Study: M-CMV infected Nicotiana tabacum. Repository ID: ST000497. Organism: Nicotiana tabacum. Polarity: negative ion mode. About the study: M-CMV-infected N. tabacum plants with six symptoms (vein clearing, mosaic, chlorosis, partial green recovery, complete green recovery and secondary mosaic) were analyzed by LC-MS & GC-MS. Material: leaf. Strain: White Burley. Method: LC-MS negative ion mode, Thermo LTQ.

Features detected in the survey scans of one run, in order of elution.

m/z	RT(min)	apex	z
447.3	1.78	2.1e3	1
236.3	1.78	1.7e3	-
327.2	1.78	7.2e2	-
594.2	1.78	6.8e2	-
335.1	1.79	1.5e3	-
257.2	1.79	1.3e3	-
369.2	1.79	7.1e2	-
343.2	1.80	4.0e3	-
370.2	1.80	1.0e3	-
389.1	1.80	7.5e2	-
317.1	1.81	3.9e3	-
318.5	1.81	2.5e3	-
262.3	1.81	1.5e3	-
314.1	1.81	1.3e3	-
224.0	1.81	9.6e2	-
361.1	1.81	9.1e2	-
371.2	1.81	8.8e2	-
287.1	1.81	1.6e3	1
291.2	1.81	7.9e2	-
572.3	1.82	7.0e2	-
422.2	1.83	7.0e2	-
403.0	1.84	1.3e3	-
347.1	1.84	8.0e2	-
473.3	1.84	7.4e2	-
454.1	1.84	7.3e2	-
387.2	1.85	1.4e3	-
379.2	1.85	9.3e2	-
381.2	1.86	1.9e3	-
421.2	1.86	7.9e2	-
295.1	1.87	8.7e2	-
510.2	1.87	7.4e2	-
314.3	1.87	6.8e2	-
155.0	1.88	2.7e3	-
311.1	1.88	2.7e3	1
232.1	1.88	2.4e3	-
302.7	1.88	1.4e3	-
304.0	1.88	1.1e3	-
329.2	1.88	9.4e2	-
317.5	1.88	8.8e2	-
377.1	1.88	6.8e2	-
